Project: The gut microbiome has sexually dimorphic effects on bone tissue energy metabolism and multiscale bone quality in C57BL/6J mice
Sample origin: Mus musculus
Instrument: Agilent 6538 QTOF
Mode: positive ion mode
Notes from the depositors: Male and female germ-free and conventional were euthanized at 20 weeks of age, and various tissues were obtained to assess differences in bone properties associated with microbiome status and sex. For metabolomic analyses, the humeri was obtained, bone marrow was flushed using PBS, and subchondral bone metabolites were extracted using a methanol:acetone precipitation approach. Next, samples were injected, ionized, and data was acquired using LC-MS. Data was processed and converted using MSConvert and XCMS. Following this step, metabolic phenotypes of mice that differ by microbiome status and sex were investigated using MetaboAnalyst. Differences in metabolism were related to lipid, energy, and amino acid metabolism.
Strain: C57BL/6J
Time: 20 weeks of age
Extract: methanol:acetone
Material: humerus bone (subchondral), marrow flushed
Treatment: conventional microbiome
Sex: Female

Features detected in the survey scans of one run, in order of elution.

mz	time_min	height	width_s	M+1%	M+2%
215.083	18.01	1.2e3	10	-	-
104.051	18.01	9.1e2	22	-	-
193.928	18.03	2.0e3	10	-	-
301.134	18.03	1.9e3	191	-	-
305.154	18.03	1.8e3	7	-	-
204.884	18.03	1.5e3	34	-	-
381.291	18.03	1.5e3	18	-	-
231.905	18.03	1.3e3	15	-	-
124.036	18.03	9.3e2	12	-	-
121.968	18.05	1.8e3	14	-	-
208.906	18.08	1.5e3	26	-	-
123.027	18.10	1.4e3	15	-	-
149.935	18.12	1.3e3	40	-	-
108.957	18.15	4.0e3	139	-	-
226.901	18.15	2.1e3	157	-	-
112.987	18.15	1.6e3	40	-	-
114.914	18.15	1.5e3	16	-	-
215.119	18.15	1.4e3	20	-	-
198.924	18.15	9.5e2	11	-	-
425.210	18.19	1.1e3	23	-	-
120.968	18.21	6.9e3	49	-	-
149.042	18.21	1.7e3	18	-	-
161.977	18.28	2.1e3	150	-	-
245.095	18.28	1.8e3	35	-	-
148.906	18.28	1.3e3	11	-	-
137.106	18.30	1.2e3	8	-	-
240.953	18.33	1.9e3	29	-	-
142.958	18.33	1.6e3	29	-	-
108.077	18.33	1.5e3	23	-	-
156.957	18.35	1.2e3	31	-	-
114.955	18.37	5.0e3	168	-	-
217.097	18.37	4.2e3	16	-	-
105.940	18.37	2.3e3	11	-	-
267.113	18.37	1.4e3	15	-	-
138.097	18.39	2.9e3	20	-	-
120.903	18.39	1.5e3	8	-	-
102.127	18.42	1.2e3	11	-	-
124.986	18.44	1.3e3	12	-	-
113.935	18.44	1.3e3	14	-	-
168.951	18.46	3.0e3	203	-	-
138.101	18.46	2.6e3	15	-	-
137.102	18.46	1.3e3	14	-	-
220.860	18.46	1.1e3	7	-	-
124.963	18.49	5.1e3	274	-	-
231.905	18.49	1.6e3	26	-	-
104.897	18.49	1.4e3	11	-	-
248.893	18.49	1.3e3	16	-	-
177.950	18.51	1.7e3	7	-	-
100.074	18.51	1.3e3	11	-	-
158.959	18.55	2.1e3	53	-	-
121.968	18.55	1.3e3	14	-	-
130.962	18.55	1.2e3	12	-	-
126.957	18.58	2.5e3	33	-	-
123.027	18.58	1.6e3	20	-	-
153.000	18.58	1.3e3	22	-	-
149.042	18.60	1.6e3	18	-	-
133.008	18.62	1.5e3	35	-	-
110.056	18.62	1.4e3	18	-	-
110.005	18.64	3.9e3	184	-	-
133.924	18.64	3.4e3	155	-	-
111.943	18.64	2.6e3	14	-	-
148.906	18.64	1.4e3	11	-	-
425.210	18.64	1.3e3	8	-	-
204.884	18.67	2.0e3	19	-	-
198.909	18.67	1.8e3	98	-	-
297.164	18.67	1.3e3	34	-	-
123.962	18.69	8.1e3	170	-	-
122.946	18.69	6.0e3	274	-	-
130.982	18.69	2.9e3	15	-	-
111.965	18.69	1.9e3	142	-	-
305.148	18.69	1.3e3	15	-	-
285.271	18.71	2.6e3	42	-	-
220.932	18.71	1.9e3	72	-	-
110.067	18.71	1.4e3	52	-	-
110.970	18.74	1.7e3	61	-	-
245.095	18.74	1.2e3	5	-	-
149.935	18.74	1.1e3	7	-	-
218.915	18.76	1.5e3	12	-	-
240.958	18.78	1.9e3	20	-	-
123.027	18.78	1.6e3	10	-	-
214.915	18.80	4.0e3	338	-	-
142.958	18.80	1.7e3	20	-	-
104.051	18.80	1.0e3	19	-	-
164.992	18.83	3.1e3	177	-	-
246.857	18.85	2.9e3	112	-	-
193.928	18.85	2.7e3	50	-	-
220.927	18.85	2.0e3	15	-	-
143.995	18.85	1.7e3	63	-	-
138.961	18.85	1.6e3	26	-	-
138.994	18.87	3.0e3	136	-	-
123.007	18.87	2.9e3	227	-	-
150.912	18.87	2.3e3	116	-	-
208.906	18.87	2.2e3	63	-	-
116.947	18.87	1.6e3	14	-	-
120.964	18.89	7.9e3	18	-	-
137.962	18.89	3.7e3	191	-	-
191.938	18.89	2.3e3	84	-	-
201.883	18.89	2.2e3	94	-	-
130.978	18.89	1.7e3	11	-	-
204.889	18.89	1.5e3	16	-	-
130.962	18.89	1.2e3	8	-	-
131.927	18.92	8.2e3	233	-	-
150.933	18.92	2.2e3	108	-	-
217.103	18.94	4.2e3	20	-	-
134.891	18.94	3.4e3	193	-	-
134.988	18.94	2.7e3	78	-	-
110.067	18.94	1.8e3	40	-	-
149.935	18.94	1.3e3	11	-	-
100.939	18.96	5.0e3	15	-	-
1221.976	18.96	2.1e3	293	-	-
126.965	18.96	1.9e3	12	-	-
111.011	18.96	1.7e3	79	-	-
126.997	18.96	1.5e3	7	-	-
193.972	18.96	1.3e3	16	-	-
114.088	18.96	1.3e3	12	-	-
1543.931	18.96	1.2e3	31	-	-
116.973	18.99	4.6e3	166	-	-
152.901	18.99	2.9e3	76	-	-
116.992	18.99	2.8e3	172	-	-
174.143	18.99	2.4e3	68	-	-
138.097	18.99	2.2e3	11	-	-
1559.909	18.99	1.4e3	252	-	-
115.975	19.01	4.3e3	161	-	-
277.210	19.01	1.1e3	14	-	-
123.027	19.03	1.6e3	40	-	-
369.345	19.03	1.1e3	18	-	-
230.884	19.05	5.8e3	153	-	-
107.006	19.05	2.9e3	89	-	-
240.953	19.05	2.2e3	53	-	-
133.004	19.05	2.1e3	20	-	-
114.914	19.05	1.7e3	25	-	-
381.291	19.05	1.6e3	18	-	-
135.001	19.05	1.5e3	8	-	-
136.996	19.08	8.0e3	172	-	-
111.943	19.08	2.6e3	34	-	-
172.856	19.10	2.3e3	20	-	-
295.188	19.10	1.7e3	20	-	-
121.968	19.10	1.4e3	33	-	-
106.062	19.10	1.2e3	26	-	-
181.981	19.12	6.2e3	263	-	-
193.923	19.12	2.8e3	12	-	-
111.940	19.12	2.3e3	12	-	-
178.024	19.12	2.2e3	189	-	-
145.925	19.12	1.4e3	12	-	-
105.011	19.14	1.3e3	15	-	-
158.976	19.17	3.8e3	29	-	-
110.941	19.19	5.9e3	181	-	-
105.008	19.19	1.4e3	23	-	-
267.113	19.19	1.2e3	26	-	-
118.907	19.21	4.3e3	157	-	-
132.063	19.21	2.0e3	158	-	-
130.962	19.21	2.0e3	12	-	-
1243.958	19.28	2.5e3	252	-	-
132.099	19.28	1.7e3	18	-	-
120.903	19.28	1.3e3	11	-	-
130.155	19.28	1.3e3	14	-	-
158.972	19.30	3.5e3	123	-	-
193.928	19.30	3.3e3	67	-	-
110.974	19.30	1.7e3	10	-	-
128.948	19.33	3.9e3	64	-	-
112.987	19.33	1.5e3	14	-	-
297.164	19.33	1.5e3	26	-	-
301.140	19.33	1.2e3	10	-	-
305.239	19.33	1.2e3	22	-	-
133.908	19.33	1.0e3	16	-	-
132.899	19.35	3.2e3	176	-	-
126.965	19.35	2.1e3	19	-	-
110.056	19.35	1.5e3	10	-	-
210.906	19.37	1.3e3	18	-	-
162.903	19.37	1.3e3	14	-	-
148.906	19.37	1.1e3	8	-	-
174.143	19.39	2.1e3	33	-	-
177.950	19.39	1.7e3	8	-	-
142.945	19.39	1.6e3	23	-	-
126.062	19.42	1.5e3	16	-	-
134.940	19.44	2.6e3	121	-	-
176.986	19.44	2.0e3	102	-	-
130.978	19.44	2.0e3	8	-	-
102.951	19.46	3.0e3	177	-	-
266.954	19.46	1.6e3	18	-	-
130.962	19.46	1.3e3	12	-	-
133.008	19.46	1.3e3	5	-	-
149.901	19.48	1.8e3	8	-	-
193.972	19.48	1.5e3	35	-	-
100.074	19.51	1.5e3	57	-	-
145.925	19.51	1.5e3	31	-	-
138.961	19.53	1.8e3	105	-	-
153.000	19.53	1.5e3	20	-	-
125.984	19.58	2.1e3	237	-	-
126.997	19.58	1.6e3	38	-	-
258.247	19.58	1.1e3	10	-	-
132.936	19.60	1.7e3	114	-	-
120.949	19.60	1.7e3	12	-	-
133.004	19.60	1.2e3	7	-	-
217.097	19.62	3.7e3	23	-	-
226.901	19.62	1.5e3	15	-	-
158.946	19.64	2.4e3	138	-	-
138.101	19.64	1.6e3	19	-	-
297.164	19.64	1.5e3	11	-	-
148.906	19.67	1.3e3	12	-	-
243.936	19.67	1.2e3	12	-	-
130.982	19.69	2.1e3	23	-	-
277.210	19.69	1.3e3	34	-	-
196.962	19.69	1.2e3	22	-	-
231.905	19.71	1.5e3	10	-	-
116.947	19.71	1.3e3	10	-	-
120.903	19.73	1.3e3	10	-	-
126.124	19.78	2.3e3	82	-	-
121.968	19.78	1.5e3	42	-	-
135.001	19.78	1.4e3	26	-	-
297.158	19.78	1.3e3	7	-	-
133.008	19.78	1.1e3	15	-	-
146.077	19.80	1.2e3	7	-	-
110.945	19.83	3.9e3	22	-	-
158.976	19.83	3.5e3	41	-	-
208.906	19.83	1.6e3	15	-	-
120.952	19.85	2.0e3	11	-	-
110.056	19.85	1.5e3	65	-	-
175.915	19.87	2.6e3	161	-	-
301.134	19.89	1.9e3	75	-	-
125.091	19.89	1.9e3	8	-	-
217.097	19.92	3.8e3	18	-	-
111.943	19.92	2.7e3	50	-	-
100.074	19.92	1.5e3	20	-	-
149.905	19.94	1.6e3	18	-	-
143.995	19.94	1.5e3	11	-	-
150.933	19.94	1.5e3	16	-	-
205.905	19.94	1.2e3	20	-	-
177.950	19.94	1.2e3	23	-	-
102.937	19.96	3.9e3	174	-	-
102.053	19.96	3.4e3	133	-	-
158.959	19.96	2.3e3	120	-	-
148.906	19.96	2.2e3	15	-	-
173.076	19.96	1.7e3	7	-	-
106.062	19.96	1.1e3	16	-	-
120.968	19.98	7.1e3	63	-	-
240.953	19.98	1.8e3	16	-	-
243.936	19.98	1.6e3	61	-	-
113.935	19.98	1.5e3	18	-	-
162.903	19.98	1.2e3	15	-	-
305.148	20.01	1.3e3	15	-	-
110.067	20.03	1.5e3	35	-	-
305.239	20.03	1.4e3	23	-	-
116.928	20.05	4.6e3	153	-	-
297.164	20.05	1.4e3	20	-	-
120.949	20.05	1.3e3	10	-	-
226.901	20.07	1.5e3	14	-	-
141.957	20.10	7.9e3	16	-	-
149.901	20.10	1.6e3	16	-	-
305.154	20.10	1.3e3	26	-	-
120.952	20.12	1.8e3	14	-	-
126.062	20.12	1.3e3	27	-	-
217.103	20.14	4.0e3	34	-	-
138.101	20.14	2.2e3	19	-	-
142.945	20.14	1.4e3	20	-	-
347.125	20.14	1.2e3	12	-	-
231.905	20.17	1.7e3	35	-	-
124.036	20.17	1.3e3	11	-	-
240.958	20.19	1.9e3	15	-	-
105.940	20.19	1.1e3	11	-	-
193.923	20.21	2.3e3	22	-	-
158.976	20.23	3.5e3	7	-	-
425.210	20.23	1.5e3	27	-	-
1543.936	20.23	1.2e3	48	-	-
277.210	20.28	1.1e3	7	-	-
130.982	20.30	2.6e3	50	-	-
134.988	20.30	2.0e3	93	-	-
139.002	20.30	1.9e3	16	-	-
294.896	20.30	1.9e3	27	-	-
126.997	20.30	1.4e3	52	-	-
141.953	20.32	7.9e3	11	-	-
143.995	20.32	1.6e3	16	-	-
191.938	20.32	1.5e3	15	-	-
100.939	20.35	4.5e3	12	-	-
125.087	20.35	2.7e3	64	-	-
285.276	20.35	2.6e3	99	-	-
158.972	20.37	2.9e3	20	-	-
220.932	20.37	2.0e3	59	-	-
145.925	20.37	1.5e3	18	-	-
110.067	20.37	1.3e3	14	-	-
120.964	20.42	5.8e3	20	-	-
193.928	20.42	2.4e3	25	-	-
195.909	20.44	3.4e3	87	-	-
110.974	20.44	1.7e3	10	-	-
110.060	20.46	1.2e3	11	-	-
240.953	20.51	1.8e3	19	-	-
140.981	20.51	1.4e3	18	-	-
142.958	20.53	1.7e3	25	-	-
116.947	20.53	1.5e3	14	-	-
215.124	20.53	1.4e3	12	-	-
248.893	20.53	1.3e3	16	-	-
266.954	20.53	1.1e3	7	-	-
301.140	20.55	1.4e3	11	-	-
193.972	20.55	1.3e3	14	-	-
123.962	20.57	5.8e3	49	-	-
115.975	20.57	2.8e3	12	-	-
132.936	20.57	2.4e3	33	-	-
126.124	20.57	1.4e3	22	-	-
142.945	20.57	1.4e3	18	-	-
118.907	20.60	2.7e3	8	-	-
226.901	20.60	2.0e3	33	-	-
105.008	20.60	1.4e3	15	-	-
121.968	20.60	1.4e3	20	-	-
113.935	20.64	1.5e3	12	-	-
124.986	20.64	1.1e3	22	-	-
134.952	20.64	1.1e3	11	-	-
204.884	20.67	1.2e3	10	-	-
141.953	20.69	7.3e3	40	-	-
108.957	20.69	3.9e3	90	-	-
130.998	20.69	3.7e3	131	-	-
158.976	20.69	3.3e3	35	-	-
149.905	20.69	2.3e3	41	-	-
173.076	20.69	1.3e3	18	-	-
269.129	20.69	1.2e3	12	-	-
130.922	20.73	3.7e3	135	-	-
193.991	20.73	2.1e3	181	-	-
167.913	20.73	1.3e3	23	-	-
126.961	20.76	1.8e3	15	-	-
161.981	20.76	1.3e3	14	-	-
319.219	20.76	9.8e2	11	-	-
138.101	20.78	1.9e3	23	-	-
110.056	20.78	1.7e3	27	-	-
110.970	20.78	1.7e3	29	-	-
215.119	20.78	1.4e3	14	-	-
267.113	20.78	1.3e3	33	-	-
226.906	20.78	1.2e3	10	-	-
245.095	20.80	1.7e3	106	-	-
193.928	20.82	1.9e3	11	-	-
124.012	20.82	1.8e3	30	-	-
156.957	20.82	1.6e3	68	-	-
132.099	20.82	1.5e3	34	-	-
321.236	20.82	1.0e3	11	-	-
176.926	20.85	4.9e3	159	-	-
111.011	20.85	1.4e3	15	-	-
117.931	20.87	3.6e3	174	-	-
140.981	20.87	1.4e3	14	-	-
118.907	20.89	2.1e3	14	-	-
1521.953	20.89	1.5e3	285	-	-
114.951	20.91	3.5e3	59	-	-
148.906	20.91	2.2e3	15	-	-
240.953	20.91	1.9e3	30	-	-
105.940	20.91	1.3e3	25	-	-
239.234	20.91	1.2e3	61	-	-
141.957	20.94	5.9e3	16	-	-
413.261	20.94	3.6e3	102	-	-
193.923	20.94	1.8e3	15	-	-
161.977	20.94	1.7e3	42	-	-
120.949	20.94	1.2e3	12	-	-
208.906	20.94	1.2e3	27	-	-
142.974	20.96	3.2e3	78	-	-
115.975	20.96	2.3e3	10	-	-
301.134	20.96	2.1e3	20	-	-
149.901	20.96	1.8e3	20	-	-
297.164	20.96	1.6e3	79	-	-
1543.937	20.96	1.5e3	50	-	-
130.978	20.98	1.8e3	8	-	-
191.938	20.98	1.6e3	35	-	-
142.958	20.98	1.3e3	16	-	-
114.955	21.01	2.7e3	19	-	-
111.965	21.01	1.6e3	14	-	-
150.933	21.01	1.6e3	26	-	-
347.125	21.01	1.2e3	30	-	-
217.097	21.03	4.0e3	12	-	-
158.972	21.03	3.3e3	7	-	-
158.959	21.03	1.8e3	19	-	-
161.981	21.03	1.8e3	14	-	-
158.946	21.03	1.6e3	29	-	-
231.905	21.03	1.4e3	8	-	-
294.896	21.03	1.3e3	18	-	-
193.996	21.03	1.2e3	15	-	-
133.908	21.03	1.0e3	15	-	-
128.960	21.05	1.7e3	10	-	-
111.943	21.07	1.8e3	19	-	-
102.127	21.07	1.7e3	23	-	-
113.939	21.07	1.5e3	11	-	-
178.024	21.07	1.5e3	23	-	-
277.210	21.07	1.4e3	23	-	-
191.952	21.07	1.3e3	26	-	-
140.981	21.07	1.3e3	25	-	-
112.987	21.10	1.9e3	113	-	-
305.239	21.10	1.3e3	48	-	-
123.054	21.12	3.1e3	196	-	-
126.965	21.12	2.3e3	15	-	-
193.928	21.12	2.2e3	20	-	-
137.102	21.12	1.3e3	11	-	-
123.027	21.14	9.6e2	5	-	-
353.263	21.16	3.2e3	131	-	-
176.986	21.16	1.5e3	25	-	-
110.067	21.16	1.3e3	27	-	-
110.974	21.19	1.4e3	20	-	-
425.210	21.21	1.9e3	42	-	-
226.901	21.21	1.2e3	25	-	-
136.057	21.23	3.9e3	97	-	-
193.991	21.23	1.9e3	19	-	-
138.961	21.23	1.2e3	10	-	-
258.247	21.23	1.1e3	11	-	-
149.042	21.26	2.1e3	148	-	-
301.134	21.26	1.9e3	42	-	-
153.000	21.26	1.2e3	29	-	-
149.021	21.26	1.2e3	12	-	-
